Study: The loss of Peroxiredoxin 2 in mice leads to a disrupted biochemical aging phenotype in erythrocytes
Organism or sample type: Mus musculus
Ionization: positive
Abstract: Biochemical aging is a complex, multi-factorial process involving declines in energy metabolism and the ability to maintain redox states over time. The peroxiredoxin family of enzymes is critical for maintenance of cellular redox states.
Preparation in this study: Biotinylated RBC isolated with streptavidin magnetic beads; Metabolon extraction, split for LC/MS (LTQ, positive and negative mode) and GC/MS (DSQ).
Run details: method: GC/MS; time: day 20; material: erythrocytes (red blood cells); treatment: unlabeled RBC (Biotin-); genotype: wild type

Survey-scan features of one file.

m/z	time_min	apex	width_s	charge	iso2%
367.4	14.72	1.1e6	2	-	-
326.3	14.72	1.1e6	2	-	-
218.3	14.72	6.2e5	2	-	-
68.1	14.72	5.5e5	2	-	-
202.3	14.72	5.4e5	2	-	-
352.3	14.72	5.0e5	1	-	-
209.2	14.72	4.8e5	3	-	-
241.2	14.72	4.7e5	1	-	-
176.2	14.72	4.0e5	2	-	-
154.2	14.72	3.9e5	2	-	-
366.3	14.72	3.8e5	2	-	-
232.3	14.72	3.7e5	2	-	-
314.4	14.72	3.2e5	1	-	-
129.0	14.73	3.0e7	1	1	-
73.0	14.73	1.7e7	1	1	-
329.4	14.73	1.6e7	1	1	5
75.0	14.73	1.1e7	1	-	-
368.4	14.73	7.8e6	1	1	5
95.1	14.73	7.7e6	1	1	25
121.1	14.73	7.2e6	1	-	-
81.1	14.73	7.0e6	1	-	-
57.1	14.73	6.9e6	1	1	6
119.1	14.73	6.7e6	1	-	-
353.3	14.73	6.7e6	1	1	7
145.1	14.73	6.5e6	1	-	-
107.1	14.73	6.2e6	1	-	-
55.1	14.73	6.0e6	1	-	-
105.1	14.73	5.3e6	1	-	-
69.1	14.73	5.1e6	1	-	-
328.4	14.73	5.0e6	1	-	-
133.1	14.73	4.7e6	1	-	-
120.1	14.73	4.3e6	1	-	-
71.1	14.73	4.3e6	1	-	-
109.1	14.73	4.3e6	1	-	-
159.2	14.73	4.2e6	1	-	-
91.1	14.73	4.0e6	1	-	-
147.2	14.73	4.0e6	1	-	-
93.1	14.73	4.0e6	1	-	-
143.1	14.73	3.7e6	1	-	-
79.1	14.73	3.4e6	1	-	-
247.3	14.73	3.3e6	1	1	6
161.2	14.73	3.2e6	1	-	-
213.2	14.73	3.2e6	1	-	-
255.3	14.73	3.1e6	1	1	7
67.1	14.73	3.1e6	1	-	-
135.1	14.73	3.1e6	1	-	-
83.1	14.73	2.9e6	1	1	25
160.2	14.73	2.7e6	1	-	-
123.1	14.73	2.6e6	2	-	-
117.1	14.73	2.4e6	1	-	-
458.5	14.73	2.2e6	1	1	11
146.2	14.73	2.1e6	2	-	-
163.2	14.73	2.1e6	2	-	-
217.3	14.73	2.0e6	1	-	-
149.2	14.73	1.9e6	2	-	-
144.2	14.73	1.9e6	1	-	-
203.3	14.73	1.9e6	1	-	-
173.2	14.73	1.7e6	1	-	-
94.2	14.73	1.6e6	2	-	-
157.2	14.73	1.6e6	1	-	-
118.2	14.73	1.6e6	1	-	-
175.2	14.73	1.5e6	1	-	-
77.1	14.73	1.5e6	1	-	-
111.1	14.73	1.5e6	2	-	-
134.2	14.73	1.5e6	2	-	-
199.2	14.73	1.5e6	1	-	-
158.2	14.73	1.5e6	1	-	-
219.3	14.73	1.4e6	2	-	-
106.1	14.73	1.4e6	1	-	-
233.3	14.73	1.4e6	1	-	-
155.1	14.73	1.4e6	1	-	-
215.3	14.73	1.3e6	1	-	-
201.2	14.73	1.2e6	1	-	-
127.1	14.73	1.2e6	2	-	-
301.3	14.73	1.2e6	1	-	-
205.3	14.73	1.2e6	2	-	-
185.2	14.73	1.2e6	1	-	-
189.2	14.73	1.2e6	1	-	-
115.1	14.73	1.2e6	1	-	-
56.1	14.73	1.1e6	2	-	-
214.3	14.73	1.0e6	1	-	-
171.2	14.73	1.0e6	2	-	-
246.3	14.73	1.0e6	1	-	-
191.2	14.73	1.0e6	2	-	-
162.2	14.73	1.0e6	2	-	-
187.2	14.73	1.0e6	1	-	-
70.2	14.73	9.9e5	2	-	-
82.2	14.73	9.8e5	2	-	-
137.2	14.73	9.8e5	2	-	-
177.2	14.73	9.6e5	2	-	-
259.3	14.73	9.6e5	2	-	-
193.2	14.73	9.3e5	2	-	-
116.1	14.73	9.0e5	1	-	-
80.1	14.73	8.4e5	2	-	-
142.2	14.73	7.8e5	1	-	-
78.2	14.73	7.8e5	1	-	-
229.3	14.73	7.8e5	1	1	-
206.3	14.73	7.5e5	3	-	-
245.3	14.73	7.5e5	1	-	-
174.3	14.73	7.5e5	2	-	-
169.2	14.73	7.4e5	1	-	-
227.2	14.73	7.3e5	1	-	-
273.3	14.73	7.1e5	1	-	-
104.1	14.73	7.0e5	2	-	-
197.2	14.73	6.9e5	1	-	-
172.3	14.73	6.8e5	1	-	-
274.3	14.73	6.6e5	2	-	-
101.1	14.73	6.6e5	1	-	-
200.2	14.73	6.2e5	2	-	-
179.2	14.73	5.9e5	2	-	-
156.2	14.73	5.9e5	1	-	-
196.2	14.73	5.8e5	1	-	-
457.6	14.73	5.8e5	1	-	-
228.2	14.73	5.8e5	1	-	-
340.4	14.73	5.8e5	1	-	-
103.1	14.73	5.3e5	1	-	-
204.3	14.73	5.0e5	2	-	-
195.2	14.73	4.9e5	1	-	-
181.2	14.73	4.6e5	2	-	-
141.1	14.73	4.6e5	1	-	-
188.2	14.73	4.5e5	2	-	-
54.2	14.73	4.5e5	1	-	-
183.2	14.73	4.5e5	2	-	-
254.4	14.73	4.4e5	2	-	-
339.3	14.73	4.4e5	2	-	-
53.1	14.73	4.3e5	1	-	-
198.2	14.73	4.2e5	1	-	-
216.2	14.73	4.1e5	1	-	-
313.4	14.73	4.1e5	1	-	-
61.1	14.73	4.0e5	1	-	-
234.3	14.73	3.9e5	2	-	-
66.2	14.73	3.9e5	1	-	-
186.2	14.73	3.8e5	1	-	-
299.3	14.73	3.6e5	1	-	-
194.2	14.73	3.6e5	2	-	-
311.3	14.73	3.6e5	1	-	-
231.3	14.73	3.5e5	2	-	-
182.2	14.73	3.4e5	2	-	-
283.2	14.73	3.4e5	1	-	-
170.1	14.73	3.3e5	1	-	-
72.2	14.73	1.3e6	2	-	-
171.0	14.73	4.0e5	2	-	-
206.3	14.97	3.8e5	5	-	-
206.3	15.44	3.5e5	6	-	-
146.9	15.46	5.0e5	2	-	-
206.6	15.75	6.5e5	2	-	-
72.5	15.79	4.9e5	1	-	-
206.2	16.08	3.3e5	4	-	-
191.1	16.16	3.1e5	15	-	-
206.6	16.22	6.4e5	2	-	-
206.1	16.28	3.3e5	7	-	-
311.3	16.38	1.1e6	1	1	8
206.5	16.45	3.9e5	2	-	-
206.2	16.55	3.1e5	3	-	-
206.4	16.73	4.9e5	8	-	-
206.1	17.13	3.4e5	4	-	-
72.5	17.35	3.2e5	2	-	-
311.3	17.38	4.6e5	2	1	-
206.2	17.45	5.2e5	3	-	-
72.5	17.56	4.6e5	2	-	-
